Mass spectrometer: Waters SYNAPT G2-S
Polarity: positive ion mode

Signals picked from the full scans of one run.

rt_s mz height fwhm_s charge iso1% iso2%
301 122.054 1.4e2 7 - - -
301 171.145 3.8e2 3 - - -
301 191.937 3.1e2 6 - - -
301 261.130 2.3e2 6 - - -
301 312.331 2.0e2 3 - - -
301 281.100 1.8e2 2 - - -
301 103.950 1.3e2 7 - - -
301 112.950 2.2e2 6 - - -
302 233.075 3.0e2 6 - - -
302 197.123 2.2e2 8 - - -
302 114.957 2.1e2 6 - - -
302 229.140 1.9e2 10 - - -
302 192.937 1.4e2 4 - - -
302 163.034 1.2e2 8 - - -
302 135.987 1.2e2 5 - - -
302 111.085 1.2e2 7 - - -
303 122.092 1.5e2 6 - - -
303 413.273 1.4e2 9 - - -
303 141.930 1.2e2 10 - - -
303 100.951 2.7e2 4 - - -
303 195.907 2.0e2 4 - - -
303 125.101 1.5e2 7 - - -
303 189.018 1.4e2 4 - - -
303 93.968 1.1e2 8 - - -
303 194.110 9.8e1 4 - - -
303 178.119 8.8e1 6 - - -
304 149.017 2.5e2 1 - - -
304 158.082 1.7e2 3 - - -
304 207.980 1.3e2 4 - - -
304 209.924 2.6e2 4 - - -
304 183.110 2.3e2 4 - - -
304 130.961 2.3e2 7 - - -
304 124.950 2.2e2 7 - - -
304 166.954 1.8e2 6 - - -
304 134.937 1.8e2 8 - - -
304 130.059 1.7e2 6 - - -
304 140.996 1.6e2 5 - - -
304 139.957 1.2e2 6 - - -
304 214.915 4.3e2 5 - - -
304 172.973 1.5e2 5 - - -
304 130.001 9.1e1 6 - - -
304 101.958 8.9e1 3 - - -
306 102.006 3.5e2 7 - - -
306 82.007 1.3e2 6 - - -
306 140.991 9.8e1 8 - - -
307 140.064 1.3e2 5 - - -
307 279.862 1.2e2 6 - - -
307 172.129 2.1e2 7 - - -
307 302.080 1.8e2 6 - - -
307 138.957 1.7e2 7 - - -
307 137.959 2.7e2 2 - - -
307 126.965 2.2e2 2 - - -
307 131.945 1.1e2 13 - - -
308 192.943 2.6e2 3 - - -
308 138.985 1.7e2 10 - - -
308 109.962 1.6e2 3 - - -
308 141.978 1.4e2 4 - - -
309 156.037 3.8e2 3 - - -
309 134.936 1.4e2 2 - - -
309 208.942 1.4e2 6 - - -
309 122.054 1.0e2 8 - - -
309 158.956 1.0e2 4 - - -
310 149.091 9.4e1 4 - - -
310 142.955 1.6e2 3 - - -
310 233.075 1.3e2 3 - - -
310 90.969 1.0e2 2 - - -
310 116.970 2.2e2 4 - - -
310 200.141 2.2e2 4 - - -
310 429.249 1.8e2 4 - - -
310 140.064 1.7e2 7 - - -
310 229.140 1.6e2 4 - - -
310 161.092 1.5e2 13 - - -
310 135.075 1.4e2 28 - - -
310 112.962 1.3e2 7 - - -
310 127.949 1.1e2 4 - - -
310 124.080 9.9e1 4 - - -
311 89.933 2.8e2 4 - - -
311 157.998 1.3e2 14 - - -
311 103.949 1.2e2 4 - - -
311 161.008 1.8e2 6 - - -
312 199.179 2.8e2 3 - - -
312 177.123 2.6e2 2 - - -
312 136.917 2.0e2 4 - - -
312 151.917 2.0e2 13 - - -
312 199.089 9.1e1 2 - - -
312 102.006 3.3e2 6 - - -
312 142.960 1.9e2 14 - - -
312 97.984 1.2e2 4 - - -
313 100.926 1.6e2 7 - - -
313 173.045 3.5e2 6 - - -
313 104.001 3.1e2 3 - - -
313 191.938 3.1e2 5 - - -
313 140.997 1.4e2 13 - - -
313 302.078 1.3e2 8 - - -
313 214.139 3.0e2 3 - - -
313 192.938 2.0e2 3 - - -
314 114.963 1.9e2 9 - - -
314 181.104 1.8e2 10 - - -
314 156.956 1.7e2 3 - - -
314 199.145 1.7e2 10 - - -
314 105.027 1.7e2 4 - - -
314 312.326 1.3e2 2 - - -
314 236.936 1.0e2 4 - - -
314 171.145 3.1e2 2 - - -
314 284.239 1.8e2 6 - - -
314 95.967 1.8e2 11 - - -
314 270.918 1.2e2 4 - - -
315 190.930 3.0e2 7 - - -
315 268.912 3.0e2 2 - - -
315 233.079 2.7e2 2 - - -
315 145.030 1.9e2 12 - - -
315 194.110 1.0e2 6 - - -
315 183.108 2.3e2 6 - - -
315 204.114 1.9e2 3 - - -
315 281.101 1.6e2 4 - - -
315 429.249 1.5e2 5 - - -
315 141.978 1.8e2 6 - - -
316 222.957 1.2e2 6 - - -
316 181.983 9.5e1 2 - - -
316 192.156 3.6e2 9 - - -
316 138.966 1.3e2 7 - - -
316 184.992 1.1e2 7 - - -
316 127.951 1.1e2 5 - - -
317 200.141 4.0e2 5 - - -
317 194.114 3.7e2 7 - - -
317 229.139 2.1e2 4 - - -
317 105.030 1.5e2 4 - - -
317 142.956 1.2e2 6 - - -
317 158.957 9.7e1 11 - - -
319 173.045 3.7e2 5 - - -
319 102.007 2.2e2 6 - - -
319 209.978 1.5e2 7 - - -
319 136.916 1.4e2 6 - - -
319 138.982 8.8e1 6 - - -
319 209.927 2.4e2 6 - - -
319 114.999 1.7e2 6 - - -
320 125.980 3.2e2 9 - - -
320 192.158 2.8e2 5 - - -
320 163.033 1.1e2 3 - - -
321 230.889 2.3e2 5 - - -
321 124.951 2.2e2 3 - - -
321 111.962 2.1e2 5 - - -
321 99.963 1.2e2 7 - - -
321 246.861 1.2e2 3 - - -
321 302.081 9.5e1 3 - - -
321 192.942 2.8e2 7 - - -
322 187.092 2.4e2 4 - - -
322 118.080 9.3e1 6 - - -
322 170.092 1.4e2 7 - - -
322 281.100 1.0e2 6 - - -
323 131.945 2.0e2 10 - - -
323 111.086 1.7e2 6 - - -
323 105.027 1.3e2 4 - - -
323 279.865 1.2e2 5 - - -
323 150.910 9.8e1 3 - - -
323 152.976 2.6e2 2 - - -
323 201.884 1.5e2 3 - - -
323 109.964 1.3e2 4 - - -
324 199.178 2.1e2 5 - - -
324 158.082 1.1e2 3 - - -
324 154.970 1.0e2 4 - - -
324 94.959 3.1e2 6 - - -
324 284.209 1.4e2 3 - - -
324 130.002 1.3e2 14 - - -
324 110.002 1.0e2 4 - - -
325 177.123 1.7e2 5 - - -
325 171.145 3.8e2 4 - - -
325 103.950 1.7e2 2 - - -
326 193.926 1.4e2 3 - - -
326 136.107 1.3e2 6 - - -
326 156.957 1.3e2 11 - - -
326 156.037 3.4e2 9 - - -
326 127.973 2.3e2 3 - - -
326 133.081 2.2e2 3 - - -
326 184.987 1.8e2 3 - - -
326 166.953 1.7e2 6 - - -
326 131.997 1.3e2 4 - - -
326 144.076 3.0e2 7 - - -
326 138.967 1.6e2 12 - - -
326 229.141 1.5e2 5 - - -
326 181.104 1.3e2 2 - - -
326 172.973 1.3e2 4 - - -
326 190.926 1.1e2 4 - - -
326 168.013 1.0e2 6 - - -
327 104.002 3.5e2 7 - - -
327 284.296 1.4e2 9 - - -
327 181.981 1.1e2 4 - - -
327 223.904 1.1e2 4 - - -
327 183.108 3.2e2 5 - - -
327 187.089 2.5e2 6 - - -
327 138.985 1.8e2 6 - - -
327 179.061 1.4e2 3 - - -
327 279.867 1.3e2 5 - - -
327 177.943 9.7e1 3 - - -
328 239.148 3.9e2 8 - - -
328 277.105 2.7e2 4 - - -
328 137.959 2.6e2 6 - - -
328 429.251 2.2e2 6 - - -
328 262.134 2.2e2 9 - - -
328 88.974 1.4e2 2 - - -
